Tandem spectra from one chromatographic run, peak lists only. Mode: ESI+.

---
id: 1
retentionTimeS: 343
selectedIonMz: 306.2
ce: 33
masses: [123.0,179.0,205.1,215.2,231.3,233.1,271.3,289.2]
heights: [305,624,703,1455,521,2217,4013,9999]

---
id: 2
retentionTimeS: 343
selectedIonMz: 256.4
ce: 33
masses: [80.9,82.9,88.0,94.9,97.0,100.1,101.9,106.9,109.0,110.8,114.0,115.9,117.0,121.1,130.0,135.1,144.1,149.2,158.1,172.1,186.2,200.1,214.2,219.3,228.3,237.4,238.3,239.3]
heights: [476,643,9999,595,892,501,8959,417,506,442,423,4763,398,539,2142,520,1533,415,1662,1874,2251,1833,1268,421,511,443,460,562]

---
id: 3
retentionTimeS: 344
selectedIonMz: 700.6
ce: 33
masses: [357.3,429.4,430.5,681.4,683.4]
heights: [615,1460,334,308,9999]

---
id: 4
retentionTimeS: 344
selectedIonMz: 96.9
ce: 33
masses: [96.0,96.9]
heights: [9999,2295]

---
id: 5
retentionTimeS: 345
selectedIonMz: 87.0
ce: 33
masses: [86.1,86.9]
heights: [875,9999]

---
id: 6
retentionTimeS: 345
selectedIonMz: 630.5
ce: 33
masses: [333.4,335.4,337.5,595.6,613.6]
heights: [460,1776,633,1958,9999]

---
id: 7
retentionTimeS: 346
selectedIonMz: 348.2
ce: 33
masses: [331.2]
heights: [9999]

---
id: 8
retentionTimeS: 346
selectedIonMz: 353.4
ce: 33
masses: [159.1,172.1,177.2,183.0,217.1,251.4,262.1,317.7,321.1,333.9,335.3,336.5]
heights: [3418,3415,2291,2636,2023,5180,9999,1451,3452,2722,1454,1365]

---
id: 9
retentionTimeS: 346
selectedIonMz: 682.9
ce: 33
masses: [264.3,315.6,333.4,347.4,369.4,389.6,412.5,413.3,427.5,431.3,433.7,517.9,519.6,555.7,608.7,615.1,625.4,637.8,649.4,650.8,651.7,653.6,663.8,664.8,665.8,666.6,667.8,668.8]
heights: [2627,1887,5663,3149,5048,2004,2519,9999,2929,1882,1777,1764,4038,2849,1717,3178,2863,3645,3911,7944,2057,2195,2744,9818,7738,1692,4626,3381]

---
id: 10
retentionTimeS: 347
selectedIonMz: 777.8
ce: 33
masses: [497.5,498.4,521.5,522.4]
heights: [5795,1252,9999,2108]

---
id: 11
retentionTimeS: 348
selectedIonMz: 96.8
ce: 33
masses: [95.9,96.8]
heights: [9999,2165]

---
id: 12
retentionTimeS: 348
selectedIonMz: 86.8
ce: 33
masses: [86.0,86.9]
heights: [750,9999]

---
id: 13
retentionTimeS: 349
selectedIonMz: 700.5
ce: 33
masses: [357.2,429.3,430.5,681.4,683.4]
heights: [942,1958,507,506,9999]

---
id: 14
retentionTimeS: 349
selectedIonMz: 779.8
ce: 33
masses: [497.4,498.6,521.4,522.5,523.5,524.4,595.7,719.5,720.6]
heights: [9999,2475,2347,1517,5117,1138,627,3637,1224]

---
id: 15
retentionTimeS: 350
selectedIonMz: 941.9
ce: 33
masses: [497.5,523.5,659.6,660.6,684.9,685.6,686.7,779.8,780.8,905.8]
heights: [884,480,9999,2427,819,7455,2176,1047,397,353]

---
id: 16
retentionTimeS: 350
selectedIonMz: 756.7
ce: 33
masses: [227.1,387.3,455.5,478.4,480.0,481.3,482.8,483.5,486.7,496.6,500.4,501.4,510.6,551.7,555.7,578.6,613.3,619.7,652.2,675.1,675.8,686.7,707.5,721.6,725.6,737.6,738.3,741.9]
heights: [3369,2995,8983,5815,2306,3486,6274,8891,2158,9999,5644,4411,3361,3015,1659,1930,1717,3496,2033,3408,1752,2910,5693,5790,2641,3715,2367,1929]

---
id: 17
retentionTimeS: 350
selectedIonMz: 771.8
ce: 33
masses: [491.4,493.4,494.4,519.4,520.4,591.5]
heights: [428,9999,2098,4196,1160,417]

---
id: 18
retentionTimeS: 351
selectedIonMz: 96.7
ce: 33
masses: [95.9,97.0]
heights: [9999,1942]

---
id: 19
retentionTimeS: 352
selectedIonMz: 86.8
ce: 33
masses: [85.9,86.9]
heights: [772,9999]

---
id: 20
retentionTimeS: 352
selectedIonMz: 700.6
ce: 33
masses: [357.3,429.3,681.5,683.4]
heights: [804,1695,794,9999]

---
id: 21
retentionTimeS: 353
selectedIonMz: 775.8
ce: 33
masses: [313.5,339.5,493.4,495.4,496.4,519.4,521.5,522.4,523.5,595.3]
heights: [474,393,2403,9999,1986,306,4089,1069,890,347]

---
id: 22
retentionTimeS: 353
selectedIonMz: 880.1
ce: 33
masses: [287.1,435.2,463.4,577.6,578.9,579.7,596.6,597.6,599.7,600.5,601.7,602.8,605.9,607.1,607.8,621.6,622.6,623.7,625.6,793.8,810.8,813.1,820.4,821.8,846.7,847.9,860.9,861.8]
heights: [9999,663,901,724,1533,3466,725,2012,1389,739,2037,1265,870,959,1197,817,1426,2086,679,1473,662,704,1022,1149,5488,2032,895,1144]

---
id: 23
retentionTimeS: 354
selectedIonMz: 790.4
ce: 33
masses: [493.5,505.6,603.7,605.7]
heights: [487,500,320,9999]

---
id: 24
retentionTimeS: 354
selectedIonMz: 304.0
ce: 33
masses: [199.2,271.2,272.5,285.3,286.3,286.9]
heights: [1961,1263,509,490,1454,9999]

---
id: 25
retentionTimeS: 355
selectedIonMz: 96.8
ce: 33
masses: [95.9,96.9]
heights: [9999,2458]

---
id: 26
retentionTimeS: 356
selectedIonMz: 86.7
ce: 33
masses: [55.0,86.8]
heights: [8,9999]

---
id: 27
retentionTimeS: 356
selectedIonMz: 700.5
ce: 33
masses: [357.4,429.4,681.4,683.4]
heights: [834,1721,572,9999]

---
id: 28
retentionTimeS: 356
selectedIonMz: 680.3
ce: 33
masses: [662.9,663.6]
heights: [1178,9999]

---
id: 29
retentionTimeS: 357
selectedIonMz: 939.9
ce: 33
masses: [405.3,497.6,521.5,657.5,659.4,660.5,683.5,684.6,777.7,778.8]
heights: [444,688,734,493,9999,2566,9931,3225,1213,444]

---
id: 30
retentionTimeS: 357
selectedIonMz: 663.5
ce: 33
masses: [495.4,551.5,607.5]
heights: [931,6074,9999]

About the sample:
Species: Nicotiana tabacum
Sample: method: LC-MS positive ion mode, Thermo LTQ; material: leaf; strain: White Burley
Title: M-CMV infected Nicotiana tabacum
